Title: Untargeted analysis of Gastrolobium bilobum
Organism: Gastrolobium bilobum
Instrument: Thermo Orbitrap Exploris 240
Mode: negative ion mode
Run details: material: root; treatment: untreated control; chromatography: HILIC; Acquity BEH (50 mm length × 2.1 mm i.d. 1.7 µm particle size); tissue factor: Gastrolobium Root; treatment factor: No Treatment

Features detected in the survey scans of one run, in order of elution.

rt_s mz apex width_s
83 153.9000 1.2e5 3
83 243.8993 8.6e4 3
83 266.9194 8.5e4 2
83 128.8781 8.0e4 6
83 241.0723 5.8e4 2
83 199.8500 5.2e4 5
83 300.9268 4.6e4 1
83 222.9102 8.5e4 2
83 226.9092 5.5e4 6
83 186.8642 5.3e4 4
83 157.0367 2.6e5 2
83 224.9087 1.9e5 4
83 220.0323 1.2e5 2
83 173.0092 9.0e4 6
83 159.8787 6.9e4 5
83 186.9339 6.3e4 3
83 185.8657 3.0e5 9
83 168.8872 8.2e4 4
83 388.8414 7.3e4 4
83 212.8846 6.7e4 4
83 146.0347 5.3e4 4
83 229.8742 4.5e4 7
83 267.0662 4.5e4 1
84 144.9433 5.2e4 10
84 271.9214 5.2e4 6
84 175.9814 6.7e4 1
84 248.0800 2.5e5 1
84 581.2446 5.2e4 2
84 96.0203 4.9e4 1
84 473.1452 9.1e4 1
84 349.8671 1.2e5 8
84 165.0768 5.9e4 2
84 162.9869 4.4e4 7
85 93.0079 4.9e5 13
85 211.0824 7.3e4 2
85 307.8560 6.5e4 8
85 138.9069 4.7e4 6
85 461.1665 2.2e5 1
85 384.8461 7.0e4 6
85 306.0581 5.3e4 3
85 549.2020 5.1e4 1
85 281.9501 4.6e4 4
85 478.1567 2.7e5 1
85 451.1377 8.6e4 1
85 338.8593 7.8e4 9
85 330.8071 4.9e4 2
85 484.7900 4.5e4 1
85 145.9418 4.4e4 5
85 140.9861 4.3e4 2
85 68.9958 1.5e5 5
85 201.0535 9.6e4 2
85 129.9758 5.0e4 4
85 279.0698 4.8e4 1
85 98.9068 7.6e4 11
85 486.7658 5.6e4 7
85 124.9840 5.2e4 7
85 591.2270 1.1e5 1
85 228.0725 5.4e4 2
85 240.8709 4.9e4 4
86 513.2106 3.2e5 2
86 187.8559 5.0e4 4
86 58.1382 4.3e4 2
86 517.1348 9.4e4 1
86 295.0307 5.2e4 1
86 449.1091 2.0e5 1
86 473.1452 7.0e4 1
86 421.1651 5.4e4 1
86 182.9781 5.9e4 1
86 88.0040 5.7e4 6
86 334.8638 5.0e4 6
86 376.8124 1.1e5 3
86 326.9035 6.7e4 5
87 146.9660 3.3e5 6
87 155.8742 1.9e5 9
87 238.8583 8.2e4 2
87 330.8072 5.2e4 2
87 240.0362 7.9e4 2
87 487.1247 7.5e4 1
87 248.8872 6.7e4 4
87 342.8774 4.7e4 2
87 240.8553 4.4e4 2
87 68.9957 1.4e5 1
87 213.0169 7.2e4 2
87 439.1822 6.9e4 2
87 197.9632 5.9e4 4
87 417.8547 4.3e4 1
87 482.7895 6.1e4 3
87 325.1843 6.0e4 15
87 456.1720 5.5e4 3
87 234.7614 5.2e4 3
87 273.8911 4.2e4 3
87 386.8412 3.2e5 9
87 408.8232 8.1e4 4
87 364.8724 6.6e4 7
87 378.8100 5.1e4 6
87 183.8483 5.0e4 8
87 186.8642 4.9e4 2
87 238.8699 4.3e4 1
88 172.8303 1.6e5 5
88 177.9032 4.9e4 1
88 297.0769 2.0e5 2
88 68.9957 1.9e5 1
88 297.1530 5.3e4 2
88 372.1148 1.5e5 1
88 113.9889 1.2e5 9
88 313.0618 1.2e5 1
88 267.8479 5.5e4 2
88 318.7375 4.8e4 2
88 267.9530 4.4e4 1
88 595.0860 1.8e5 1
88 559.1093 1.8e5 1
88 171.0663 8.9e4 2
88 597.0841 8.3e4 1
88 362.0730 7.2e4 2
88 219.8455 5.8e4 2
88 627.0967 5.7e4 1
88 357.8802 5.6e4 2
88 80.0016 4.8e4 7
88 293.1758 4.5e4 1
88 622.1048 3.8e5 1
88 187.0975 6.5e4 10
88 263.8895 6.0e4 3
88 162.8935 4.7e4 5
88 673.1023 4.6e4 1
88 341.8353 2.2e5 4
88 227.0575 9.4e4 7
88 191.0198 4.5e4 3
89 257.8192 2.4e5 2
89 168.8363 1.5e5 5
89 337.8435 8.3e4 4
89 317.8303 6.9e4 5
89 221.0456 4.6e4 3
89 578.1152 4.9e5 1
89 255.8222 2.7e5 2
89 248.9218 1.2e5 2
89 261.8924 1.0e5 2
89 197.8080 5.5e4 1
89 137.9867 4.7e4 6
89 551.0965 1.9e5 1
89 186.9341 6.6e4 3
89 231.9463 6.2e4 1
89 501.1405 5.5e4 2
89 359.8776 4.5e4 2
89 259.8162 8.0e4 2
89 190.8884 6.8e4 5
89 223.0612 4.6e5 3
89 249.0616 2.0e5 2
89 210.8841 6.3e4 4
89 184.8897 5.8e4 3
89 184.9843 5.5e4 7
89 363.9732 5.1e4 6
89 221.9029 5.1e4 2
89 227.9998 5.0e4 4
89 296.0325 4.7e4 1
89 143.9520 4.3e4 2
89 516.1230 2.4e5 2
89 388.0922 1.8e5 1
89 561.1252 1.4e5 1
89 623.1081 1.3e5 2
89 175.0612 1.1e5 2
89 659.0340 6.8e4 2
89 596.0889 6.5e4 1
89 627.0974 5.2e4 1
89 68.9957 2.2e5 3
89 188.8876 5.8e4 4
89 219.0146 4.5e4 6
90 165.0226 1.1e5 10
90 231.9165 7.8e4 2
90 144.9918 7.3e4 5
90 162.9868 5.2e4 2
90 187.8887 4.7e4 3
90 184.0324 4.5e4 1
90 450.1617 1.8e5 1
90 77.0044 1.3e5 2
90 251.0204 1.0e5 10
90 227.0540 7.7e4 1
90 328.1039 4.7e4 1
90 255.0833 4.3e4 1
90 517.1350 1.3e5 1
90 553.0940 7.5e4 2
90 191.9321 4.4e4 4
90 387.1662 4.0e5 1
90 615.0435 7.7e4 1
90 423.1429 7.3e4 1
90 583.1073 6.5e4 1
90 137.9867 6.4e4 1
90 204.0875 1.4e5 2
90 212.0564 1.3e5 1
90 124.9840 1.3e5 1
90 175.9813 1.1e5 1
90 315.0358 1.1e5 3
90 126.9050 1.0e5 16
90 235.0295 7.6e4 1
90 173.0455 6.7e4 2
90 279.0575 6.4e4 1
90 235.0824 5.5e4 1
90 485.1091 1.7e5 1
90 411.1077 1.0e5 2
90 262.9760 4.9e4 4
90 252.0383 4.6e4 1
90 421.1365 1.2e5 1
90 438.1269 1.0e5 1
91 80.0016 4.5e4 1
91 331.9326 6.4e4 12
91 145.0506 5.2e4 4
91 184.0616 4.3e4 2
91 94.9807 1.1e5 1
91 203.9368 5.7e4 4
91 144.9433 5.2e4 4
91 223.7984 6.5e4 7
91 486.7658 5.2e4 2
91 212.8843 5.1e4 2
91 176.8173 4.3e4 2
91 146.9660 2.8e5 8
91 199.8869 8.1e4 4
91 338.8592 6.1e4 4
91 338.8412 5.3e4 2
91 482.7890 4.9e4 4
91 275.8796 7.0e4 2
91 194.9886 6.7e4 11
91 229.8741 5.5e4 1
92 172.8679 3.5e5 16
92 342.8773 5.7e4 4
92 239.9031 5.5e4 4
92 79.0176 4.3e4 1
92 207.0510 6.4e4 10
92 330.8071 5.8e4 3
92 297.0772 4.4e4 1
92 364.8724 6.2e4 3
92 93.0079 5.2e5 6
92 180.8996 3.5e5 8
92 227.0552 8.9e4 1
92 153.9000 6.3e4 3
92 384.8461 4.7e4 2
92 362.8751 4.7e4 3
92 284.0623 1.3e5 2
92 66.0098 8.8e4 2
92 472.8336 6.7e4 7
92 221.0668 6.0e4 2
92 245.9842 2.4e5 8
92 257.0433 1.3e5 1
92 199.0379 6.8e4 2
92 307.8557 5.5e4 2
92 209.0665 4.8e4 2
93 202.0511 7.5e4 1
93 197.8522 7.4e4 6
93 210.9833 6.5e4 1
93 281.9502 4.4e4 3
93 136.9098 1.2e5 8
93 129.9758 5.2e4 6
93 398.7942 4.7e4 1
93 335.0596 4.7e4 1
93 197.9632 6.5e4 4
93 378.8099 5.7e4 5
93 166.9937 5.0e4 4
93 166.8332 2.6e5 7
93 68.9957 1.7e5 5
93 376.8124 1.2e5 8
93 267.0873 8.2e4 1
93 184.9843 5.0e4 5
93 63.9927 4.4e4 6
93 80.0016 4.4e4 2
93 335.8911 1.7e5 9
93 226.8012 1.5e5 8
93 404.8462 7.9e4 4
93 216.8769 1.9e5 6
93 190.8585 8.7e4 7
93 102.9568 5.9e4 3
94 237.0404 4.4e5 1
94 121.0295 7.1e4 1
94 482.1150 5.1e4 2
94 364.8721 5.0e4 4
94 59.0139 4.6e4 2
94 158.8467 3.8e5 7
94 141.8681 2.0e5 7
94 126.8810 1.4e5 7
94 447.1510 1.1e5 1
94 509.2242 6.9e4 1
94 159.8787 6.9e4 5
94 346.9782 4.3e4 1
94 191.8551 5.1e5 7
94 283.0612 1.4e5 1
94 182.9927 1.3e5 2
94 326.8300 8.0e4 7
94 155.8742 2.3e5 8
94 183.8482 5.8e4 4
94 168.9810 4.5e4 7
94 182.8966 1.4e5 7
94 248.8871 9.8e4 5
94 235.9535 6.3e4 7
94 138.9069 5.1e4 4
94 262.9759 4.3e4 3
94 153.9000 4.3e4 1
94 214.8800 5.5e5 7
94 170.8708 5.4e5 8
94 185.8657 2.9e5 7
94 128.8781 1.1e5 7
94 168.9894 1.1e5 14
94 196.8943 8.6e4 4
94 387.1659 7.0e4 1
94 159.8693 6.2e4 7
94 222.1135 6.0e4 1
94 387.8420 5.7e4 6
94 161.8757 4.9e4 4
94 268.1193 4.5e4 1
94 161.8425 1.8e5 7
94 267.0737 1.1e5 1
94 174.8650 8.3e4 2
94 265.8772 4.7e4 1
94 372.8082 4.3e4 2
95 157.8719 1.6e5 8
95 357.8803 7.0e4 5
95 182.9992 6.8e4 3
95 192.8406 6.1e4 6
95 80.0016 4.7e4 2
95 168.8756 4.6e4 3
95 143.8652 1.2e5 5
95 165.8367 8.1e4 5
95 238.8583 8.0e4 6
95 229.8743 6.6e4 4
95 277.8765 4.4e4 1
95 316.8746 4.4e4 3
95 342.8770 5.9e4 1
95 240.8553 6.6e4 5
95 195.8553 6.3e4 6
95 384.8461 4.6e4 3
95 325.8622 1.1e5 6
95 230.7662 8.7e4 4
95 227.0537 7.9e4 1
95 347.8326 6.1e4 5
95 239.9031 5.1e4 2
95 145.0507 4.3e4 3
95 163.8396 2.0e5 6
95 224.8035 1.8e5 9
95 177.9031 9.7e4 2
96 258.9159 3.1e5 8
96 408.8231 9.7e4 8
96 294.0620 7.7e4 1
96 232.7639 1.3e5 5
96 326.9034 1.3e5 7
96 285.9086 9.7e4 9
96 321.9037 6.9e4 7
96 342.8363 6.0e4 7
96 166.9937 5.7e4 5
96 96.0204 5.2e4 1
96 178.9037 4.8e4 1
96 99.0088 4.4e4 4
96 317.8302 1.5e5 3
96 182.9781 6.8e4 2
96 253.8266 5.8e4 2
96 237.8712 5.5e4 1
96 236.7592 4.5e4 1
96 79.0176 4.3e4 1
96 172.8302 3.0e5 6
96 373.1869 2.6e5 1
96 138.8601 2.3e5 8
96 75.0087 1.8e5 6
96 199.8050 7.2e4 3
96 202.0742 6.6e4 1
96 217.0298 6.3e4 4
96 122.9755 6.1e4 2
96 331.0672 1.2e5 1
96 419.1926 1.1e5 1
96 234.7614 9.3e4 5
96 334.0896 6.9e4 1
97 167.8367 2.5e5 2
97 351.0795 1.6e5 1
97 324.0604 1.3e5 1
97 170.9969 8.7e4 1
97 359.8772 6.8e4 5
97 258.8189 6.6e4 2
97 234.8725 4.4e4 1
97 479.1407 4.6e5 1
97 496.1308 4.4e5 1
97 169.8341 3.4e5 3
97 168.8363 3.2e5 5
97 259.8161 3.1e5 2
97 194.9058 2.8e5 5
97 171.8314 1.5e5 2
97 267.8480 1.2e5 4
97 242.0518 1.2e5 3
97 221.8425 8.1e4 4
97 210.9834 6.0e4 5
97 326.0575 4.5e4 1
97 170.8332 5.6e5 5
97 469.1118 5.2e5 1
97 487.1247 3.1e5 1
97 215.0328 2.4e5 3
97 68.9957 1.6e5 1
97 174.8287 1.6e5 5
97 219.8454 1.3e5 3
97 263.8895 1.1e5 2
97 299.8660 9.6e4 2
97 195.9058 6.5e4 4
97 594.1098 5.6e4 1
97 180.9731 5.0e4 3
97 59.0139 4.3e4 2
97 340.8372 1.6e5 15
97 256.8220 8.4e4 2
97 531.1142 7.9e4 1
